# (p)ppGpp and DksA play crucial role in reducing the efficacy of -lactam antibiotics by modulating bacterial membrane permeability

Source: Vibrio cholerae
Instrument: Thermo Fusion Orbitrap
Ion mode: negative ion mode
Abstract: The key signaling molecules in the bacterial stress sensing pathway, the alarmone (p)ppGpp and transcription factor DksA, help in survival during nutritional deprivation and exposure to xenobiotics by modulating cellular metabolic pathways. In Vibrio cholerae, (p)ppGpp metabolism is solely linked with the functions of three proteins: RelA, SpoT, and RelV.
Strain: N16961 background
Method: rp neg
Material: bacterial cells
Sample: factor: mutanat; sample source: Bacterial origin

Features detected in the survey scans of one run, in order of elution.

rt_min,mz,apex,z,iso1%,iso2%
3.12,91.235,6.6e3,-,-,-
3.12,225.927,6.5e3,-,-,-
3.12,460.856,6.5e3,-,-,-
3.12,263.956,5.0e3,-,-,-
3.12,313.938,4.0e3,-,-,-
3.12,88.933,3.1e3,-,-,-
3.15,275.880,2.2e4,-,-,-
3.15,91.014,1.7e4,-,-,-
3.15,207.919,1.6e4,-,-,-
3.15,218.067,1.5e4,-,-,-
3.15,275.919,9.9e3,-,-,-
3.15,256.822,6.7e3,-,-,-
3.15,492.806,6.1e3,-,-,-
3.15,369.844,4.9e3,-,-,-
3.15,106.944,4.6e3,-,-,-
3.15,194.856,4.0e3,-,-,-
3.15,169.087,3.5e3,-,-,-
3.15,91.055,3.3e3,-,-,-
3.15,174.059,3.1e3,-,-,-
3.15,574.760,2.5e3,-,-,-
3.18,227.894,1.9e4,-,-,-
3.18,218.049,1.4e4,-,-,-
3.18,187.874,1.4e4,-,-,-
3.18,143.035,8.0e3,-,-,-
3.18,269.845,8.0e3,-,-,-
3.18,289.886,7.4e3,-,-,-
3.18,719.250,5.5e3,-,-,-
3.18,365.889,4.8e3,-,-,-
3.18,244.885,4.6e3,-,-,-
3.18,286.908,4.1e3,-,-,-
3.21,132.868,2.7e4,-,-,-
3.21,337.044,2.6e4,-,-,-
3.21,199.805,1.9e4,-,-,-
3.21,311.100,1.3e4,-,-,-
3.21,256.893,1.2e4,-,-,-
3.21,420.841,1.2e4,-,-,-
3.21,166.924,6.4e3,-,-,-
3.21,163.929,5.4e3,-,-,-
3.21,437.831,4.8e3,-,-,-
3.21,126.881,4.3e3,-,-,-
3.21,438.874,4.1e3,-,-,-
3.21,113.926,3.8e3,-,-,-
3.21,248.887,3.6e3,-,-,-
3.21,235.961,2.6e3,-,-,-
3.24,226.966,1.5e4,-,-,-
3.24,127.870,1.2e4,-,-,-
3.24,213.125,8.3e3,-,-,-
3.24,122.894,8.3e3,-,-,-
3.24,302.899,8.0e3,-,-,-
3.24,223.840,7.9e3,-,-,-
3.24,185.866,7.8e3,-,-,-
3.24,370.886,5.9e3,-,-,-
3.24,219.931,5.6e3,-,-,-
3.24,199.887,4.6e3,-,-,-
3.24,165.844,4.3e3,-,-,-
3.24,273.884,3.4e3,-,-,-
3.24,257.919,3.2e3,-,-,-
3.27,307.891,1.6e4,-,-,-
3.27,163.847,1.0e4,-,-,-
3.27,324.881,7.5e3,-,-,-
3.27,258.819,7.0e3,-,-,-
3.27,291.884,4.1e3,-,-,-
3.27,153.900,4.1e3,-,-,-
3.27,191.931,4.1e3,-,-,-
3.27,161.876,3.4e3,-,-,-
3.27,182.955,3.1e3,-,-,-
3.27,363.893,3.0e3,-,-,-
3.27,92.010,2.7e3,-,-,-
3.27,180.982,2.5e3,-,-,-
3.30,195.811,3.1e4,-,-,-
3.30,209.834,2.3e4,-,-,-
3.30,253.827,6.9e3,-,-,-
3.30,323.909,6.2e3,-,-,-
3.30,125.035,5.9e3,-,-,-
3.30,216.937,4.6e3,-,-,-
3.30,391.888,4.3e3,-,-,-
3.30,269.212,3.2e3,-,-,-
3.30,121.904,2.9e3,-,-,-
3.33,371.901,2.7e4,-,-,-
3.33,232.859,9.4e3,-,-,-
3.33,243.956,5.5e3,-,-,-
3.33,201.802,5.4e3,-,-,-
3.33,343.894,5.3e3,-,-,-
3.33,410.813,4.0e3,-,-,-
3.33,159.860,3.2e3,-,-,-
3.33,268.848,3.2e3,-,-,-
3.33,140.035,3.1e3,-,-,-
3.36,119.947,3.9e4,-,-,-
3.36,274.141,1.5e4,-,-,-
3.36,307.896,6.4e3,-,-,-
3.36,375.844,5.0e3,-,-,-
3.36,469.913,4.9e3,-,-,-
3.36,181.938,3.9e3,-,-,-
3.36,228.963,3.4e3,-,-,-
3.36,420.869,3.4e3,-,-,-
3.36,188.942,3.2e3,-,-,-
3.36,250.145,3.1e3,-,-,-
3.36,85.029,3.0e3,-,-,-
3.36,509.796,2.4e3,-,-,-
3.38,238.932,1.1e4,-,-,-
3.38,161.850,1.1e4,-,-,-
3.38,388.891,6.7e3,-,-,-
3.38,297.901,5.6e3,-,-,-
3.38,401.926,5.3e3,-,-,-
3.38,320.887,4.9e3,-,-,-
3.38,157.863,4.4e3,-,-,-
3.38,177.845,4.0e3,-,-,-
3.38,387.876,3.8e3,-,-,-
3.38,164.035,3.4e3,-,-,-
3.41,257.078,3.1e4,-,-,-
3.41,192.929,3.1e4,-,-,-
3.41,90.995,1.0e4,-,-,-
3.41,219.863,8.7e3,-,-,-
3.41,117.936,5.6e3,-,-,-
3.41,263.856,4.8e3,-,-,-
3.41,511.853,4.3e3,-,-,-
3.41,264.935,4.3e3,-,-,-
3.41,111.009,4.2e3,-,-,-
3.41,414.790,3.7e3,-,-,-
3.41,199.098,3.4e3,-,-,-
3.41,385.868,3.4e3,-,-,-
3.41,183.913,3.2e3,-,-,-
3.41,296.948,2.8e3,-,-,-
3.41,196.922,2.7e3,-,-,-
3.44,102.019,2.8e4,-,-,-
3.44,132.868,2.7e4,-,-,-
3.44,213.004,1.1e4,-,-,-
3.44,164.947,8.7e3,-,-,-
3.44,90.773,7.6e3,-,-,-
3.44,91.235,7.5e3,-,-,-
3.44,114.990,6.5e3,-,-,-
3.44,197.852,5.8e3,-,-,-
3.44,507.876,5.1e3,-,-,-
3.44,143.865,4.9e3,-,-,-
3.44,223.902,4.5e3,-,-,-
3.44,304.869,4.2e3,-,-,-
3.44,182.900,4.1e3,-,-,-
3.44,350.858,4.1e3,-,-,-
3.44,141.019,3.9e3,-,-,-
3.44,617.224,3.2e3,-,-,-
3.47,142.996,1.0e4,-,-,-
3.47,331.163,6.4e3,-,-,-
3.47,231.944,6.0e3,-,-,-
3.47,411.881,5.8e3,-,-,-
3.47,361.872,5.0e3,-,-,-
3.47,607.078,4.0e3,-,-,-
3.47,190.888,3.3e3,-,-,-
3.47,163.913,3.2e3,-,-,-
3.50,119.947,3.9e4,-,-,-
3.50,92.928,6.2e3,-,-,-
3.50,222.842,4.2e3,-,-,-
3.50,159.894,3.9e3,-,-,-
3.50,657.133,3.8e3,-,-,-
3.50,165.844,3.7e3,-,-,-
3.50,556.817,3.0e3,-,-,-
3.50,620.054,2.4e3,-,-,-
3.53,258.916,1.5e4,-,-,-
3.53,443.866,1.0e4,-,-,-
3.53,189.871,9.0e3,-,-,-
3.53,90.996,8.5e3,-,-,-
3.53,446.906,6.3e3,-,-,-
3.53,396.891,5.6e3,-,-,-
3.53,346.162,4.5e3,-,-,-
3.53,297.862,4.1e3,-,-,-
3.53,330.899,3.8e3,-,-,-
3.56,367.062,3.1e4,-,-,-
3.56,418.059,1.2e4,-,-,-
3.56,340.043,1.2e4,-,-,-
3.56,170.046,9.9e3,-,-,-
3.56,181.917,5.3e3,-,-,-
3.56,100.004,5.1e3,-,-,-
3.56,235.961,3.8e3,-,-,-
3.56,155.865,3.4e3,-,-,-
3.56,250.921,3.3e3,-,-,-
3.59,227.067,3.3e4,-,-,-
3.59,290.063,2.3e4,-,-,-
3.59,136.863,7.1e3,-,-,-
3.59,652.082,7.1e3,-,-,-
3.59,188.933,6.7e3,-,-,-
3.59,182.919,4.7e3,-,-,-
3.59,233.947,4.4e3,-,-,-
3.59,247.885,3.4e3,-,-,-
3.59,261.892,3.0e3,-,-,-
3.59,172.098,2.3e3,-,-,-
3.62,303.914,3.1e4,-,-,-
3.62,678.096,3.1e4,1,28,-
3.62,192.929,2.9e4,-,-,-
3.62,129.056,2.2e4,-,-,-
3.62,335.891,2.2e4,-,-,-
3.62,375.878,1.7e4,-,-,-
3.62,689.088,1.2e4,-,-,-
3.62,749.133,8.4e3,-,-,-
3.62,367.907,5.2e3,-,-,-
3.62,511.793,5.0e3,-,-,-
3.62,177.040,4.9e3,-,-,-
3.62,277.050,4.7e3,-,-,-
3.62,514.893,4.3e3,-,-,-
3.62,121.904,4.0e3,-,-,-
3.62,240.929,3.8e3,-,-,-
3.62,155.035,3.0e3,-,-,-
